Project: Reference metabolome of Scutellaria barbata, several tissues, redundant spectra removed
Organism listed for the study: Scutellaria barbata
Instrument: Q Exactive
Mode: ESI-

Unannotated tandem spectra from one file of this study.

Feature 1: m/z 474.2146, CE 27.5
m/z intensità
52.9054 848
57.9736 817
61.9881 970
110.0447 938
120.9976 936
127.1482 891
266.0048 961
392.9319 1000
460.2096 958

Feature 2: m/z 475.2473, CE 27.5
m/z intensità
69.9211 1000
158.0338 309
214.7700 400
218.8873 343
277.2169 996
311.1696 785
325.1811 405

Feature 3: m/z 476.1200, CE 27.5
m/z intensità
59.0139 140
61.9883 1000
71.0138 31
73.0296 13
75.0087 17
113.0244 26
117.0350 20
119.0497 22
135.0450 15
159.8130 13
207.0656 13
284.0308 18
285.0363 35
300.0591 18
301.0363 76
301.0668 17
413.1239 124
433.2440 17

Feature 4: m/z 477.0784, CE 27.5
m/z intensità
59.0138 14
61.9884 1000
81.0334 25
207.0258 94
208.0292 81
254.0264 131
255.0295 117

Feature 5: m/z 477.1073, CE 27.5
m/z intensità
59.0138 34
84.9387 12
99.0088 11
99.9259 99
100.9337 98
115.9209 142
116.9287 1000
117.9290 40
184.9184 17
301.0357 18
373.0959 35
391.1071 30
415.1092 16
433.1167 42
441.0853 13
477.1072 89

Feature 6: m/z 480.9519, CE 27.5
m/z intensità
59.0137 15
79.9575 31
110.0013 15
164.9829 10
165.9904 12
239.0352 10
255.0293 29
283.0251 93
306.0148 1000
307.0177 54
321.0382 634
322.0415 42
352.0815 12
400.9951 954
401.9979 68
480.9520 101

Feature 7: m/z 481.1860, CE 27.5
m/z intensità
78.9593 56
117.0348 673
119.0505 136
135.0452 151
143.0510 67
159.0445 128
171.0460 66
200.0482 84
201.0563 116
213.0574 55
227.0351 68
255.0297 183
265.8499 56
319.1556 519
351.1613 100
361.1675 114
383.1862 250
481.1875 1000

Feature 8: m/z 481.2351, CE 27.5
m/z intensità
57.0496 613
102.0595 661
117.0344 661
135.0458 1000
141.1044 785
150.8801 695
153.0782 581
177.7972 703
269.7771 778
290.8210 661
334.8494 691

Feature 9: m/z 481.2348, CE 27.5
m/z intensità
59.0138 995
122.0245 1000
170.0545 545
170.8835 623
277.7077 478
291.8764 570

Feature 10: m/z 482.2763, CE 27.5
m/z intensità
96.9600 203
123.0462 139
148.9904 159
265.1472 229
277.2171 1000
291.2321 493
325.1847 181
390.9391 186

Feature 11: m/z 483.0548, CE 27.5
m/z intensità
65.0033 45
71.0139 26
83.0504 34
107.0139 25
119.0503 46
130.0872 33
133.0298 90
136.9883 31
149.0245 20
151.0038 73
164.9831 79
175.0401 32
199.0408 31
284.0330 176
285.0407 1000
286.0440 71
307.0226 88
483.0548 538

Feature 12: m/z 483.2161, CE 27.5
m/z intensità
78.0125 187
96.9600 157
105.1314 168
115.0407 198
119.0505 225
170.8841 276
284.0323 363
285.0412 1000
307.0186 243
312.1818 181
